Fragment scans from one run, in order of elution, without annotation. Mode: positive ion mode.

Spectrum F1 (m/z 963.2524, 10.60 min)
#Ion m/z	Int.
167.058	41
225.038	38
226.048	21
239.098	87
240.099	24
299.059	100
300.057	25
355.068	46
358.994	21
359.028	66
360.033	29
373.080	21
415.034	31
429.089	27

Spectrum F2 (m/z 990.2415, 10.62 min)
#Ion m/z	Int.
226.952	7
616.572	3
985.226	5
986.035	3
986.243	65
986.917	5
986.985	3
987.235	100
987.791	2
987.933	3
988.035	6
988.239	77
990.246	18

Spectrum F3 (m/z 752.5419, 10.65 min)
#Ion m/z	Int.
161.098	4
226.952	5
616.429	5
616.569	100
617.562	31
618.477	4
618.582	9
619.504	4
668.591	4
709.362	24
710.398	10
711.182	4
711.393	10
750.730	4

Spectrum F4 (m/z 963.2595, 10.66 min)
#Ion m/z	Int.
167.061	26
225.046	42
239.095	61
240.098	15
299.064	100
300.062	39
301.045	13
355.073	38
359.024	47
360.022	15
361.025	15
415.032	15
416.032	13
429.089	37

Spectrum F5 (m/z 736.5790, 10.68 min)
#Ion m/z	Int.
135.085	4
213.124	12
226.952	5
239.872	3
245.076	6
245.152	100
246.161	16
272.909	3
310.184	3
330.148	3
602.547	3
668.585	21
669.602	11
692.508	5

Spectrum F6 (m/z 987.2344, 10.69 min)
#Ion m/z	Int.
167.060	5
239.091	8
241.091	5
299.066	8
300.060	8
301.061	6
355.072	6
359.025	6
360.026	4
362.024	4
431.088	5
984.991	4
985.234	94
987.233	100

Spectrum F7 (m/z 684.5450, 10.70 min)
#Ion m/z	Int.
149.080	5
329.259	5
615.509	5
615.581	6
616.428	6
616.487	11
616.565	100
617.376	6
617.460	7
617.560	44
618.513	7
682.721	8

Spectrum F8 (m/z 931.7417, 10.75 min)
#Ion m/z	Int.
226.946	5
929.157	5
931.744	100

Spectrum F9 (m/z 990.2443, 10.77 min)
#Ion m/z	Int.
985.233	4
986.040	3
986.232	60
986.935	5
987.236	100
988.059	6
988.234	60

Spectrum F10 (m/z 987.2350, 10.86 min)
#Ion m/z	Int.
225.050	6
239.095	9
299.063	8
301.060	5
356.060	5
357.076	5
359.025	6
360.024	6
361.033	6
430.088	5
431.082	6
985.061	8
985.234	100
987.234	83

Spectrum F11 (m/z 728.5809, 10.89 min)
#Ion m/z	Int.
119.092	5
320.975	5
660.589	100
661.425	5
661.588	34
662.509	8
662.605	46
663.603	12
685.395	6
685.444	14
686.439	11
687.457	6
725.654	7
728.577	5

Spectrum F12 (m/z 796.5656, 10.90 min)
#Ion m/z	Int.
175.044	5
219.934	5
225.050	9
226.960	7
299.060	12
415.041	6
656.592	7
660.561	71
660.595	100
661.593	62
662.513	8
662.605	47
663.596	13

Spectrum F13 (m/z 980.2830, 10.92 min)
#Ion m/z	Int.
167.061	36
225.042	33
239.095	75
299.063	100
300.062	25
355.069	61
356.065	21
359.024	46
360.025	21
373.075	15
415.033	25
429.089	60
430.081	23
431.087	18

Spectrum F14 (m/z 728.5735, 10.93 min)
#Ion m/z	Int.
656.542	6
658.596	5
660.512	11
660.592	100
661.592	58
662.597	46
663.527	6
663.614	19
664.588	6
682.561	8
685.426	7
685.445	9
686.446	9
726.739	7

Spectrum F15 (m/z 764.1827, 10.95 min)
#Ion m/z	Int.
147.075	10
168.059	10
169.055	12
225.024	10
241.093	14
299.057	21
300.055	19
301.034	11
301.067	21
359.028	9
360.038	10
361.029	14
693.633	15
764.186	100

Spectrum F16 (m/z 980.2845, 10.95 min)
#Ion m/z	Int.
167.059	24
225.046	33
239.093	81
240.095	20
299.062	100
355.070	69
357.062	18
359.029	43
360.030	17
373.078	19
415.035	21
429.086	71
430.087	27
431.091	19

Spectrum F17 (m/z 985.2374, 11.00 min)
#Ion m/z	Int.
167.060	25
225.045	20
239.096	37
240.096	12
299.059	51
300.061	21
355.073	26
356.072	20
357.063	15
359.034	23
360.027	12
429.088	17
431.084	15
985.240	100

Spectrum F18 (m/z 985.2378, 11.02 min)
#Ion m/z	Int.
167.058	29
225.044	34
239.097	65
240.101	16
299.061	55
300.061	25
355.070	37
356.068	17
357.065	23
359.023	18
360.031	28
429.088	19
431.087	18
985.239	100

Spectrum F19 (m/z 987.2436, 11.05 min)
#Ion m/z	Int.
225.046	8
239.090	15
240.099	16
299.062	18
300.062	13
355.056	9
357.072	8
359.032	11
361.030	8
362.019	7
985.048	11
985.128	17
985.242	92
987.245	100

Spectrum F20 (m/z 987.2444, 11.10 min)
#Ion m/z	Int.
167.060	9
225.051	14
239.097	17
240.099	15
299.039	12
301.058	16
355.074	9
359.030	10
360.041	9
429.084	10
850.670	10
851.669	9
985.251	100
987.244	80

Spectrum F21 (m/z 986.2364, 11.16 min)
#Ion m/z	Int.
167.058	24
225.037	21
239.093	44
299.061	38
300.059	33
301.059	30
355.071	24
356.070	23
357.065	26
359.009	21
359.036	17
417.031	17
431.082	28
986.241	100

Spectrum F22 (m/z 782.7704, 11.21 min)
#Ion m/z	Int.
146.986	6
184.075	33
226.952	6
321.299	6
500.525	7
502.525	5
782.778	100

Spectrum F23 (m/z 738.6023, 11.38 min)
#Ion m/z	Int.
226.946	2
246.162	2
294.938	3
670.416	4
670.486	7
670.609	100
671.490	3
671.617	49
672.529	3
672.618	13
673.603	3
674.605	11
696.580	3
736.537	2

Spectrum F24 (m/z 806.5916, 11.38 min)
#Ion m/z	Int.
146.978	2
263.246	2
625.514	2
626.487	2
626.588	3
670.609	100
671.464	3
671.611	37
672.618	11
674.589	8
675.622	3

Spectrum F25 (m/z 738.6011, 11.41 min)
#Ion m/z	Int.
670.419	3
670.612	100
671.504	6
671.617	50
672.604	9
673.626	3
674.597	12

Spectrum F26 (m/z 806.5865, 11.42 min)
#Ion m/z	Int.
146.982	3
625.506	4
626.530	2
670.610	100
671.426	2
671.618	54
672.501	3
672.614	10
674.611	13

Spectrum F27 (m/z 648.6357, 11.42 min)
#Ion m/z	Int.
252.270	9
264.210	12
264.270	100
265.268	17
282.281	10
283.294	3
645.561	2
645.600	4

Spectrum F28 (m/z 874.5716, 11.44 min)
#Ion m/z	Int.
158.967	81
225.034	6
226.955	100
227.954	7
436.259	5
670.585	39
670.620	29
671.584	15
671.615	22
672.628	6
674.596	5
809.674	6

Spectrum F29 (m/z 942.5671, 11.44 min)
#Ion m/z	Int.
156.995	5
158.968	37
184.081	5
226.955	100
227.941	6
294.938	19
625.528	5
670.542	8
670.616	16
671.533	5
671.610	8
749.521	6
939.785	9

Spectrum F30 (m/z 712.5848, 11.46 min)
#Ion m/z	Int.
644.355	2
644.392	4
644.599	100
645.604	38
646.591	12
647.601	4

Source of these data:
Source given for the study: animalia
Mass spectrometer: maXis
Preparation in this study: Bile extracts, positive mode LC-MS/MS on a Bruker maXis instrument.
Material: bile
Method: positive mode LC-MS/MS, maXis
Title: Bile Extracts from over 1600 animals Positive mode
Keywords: Bile Acids, Animals, Bile Salts
Repository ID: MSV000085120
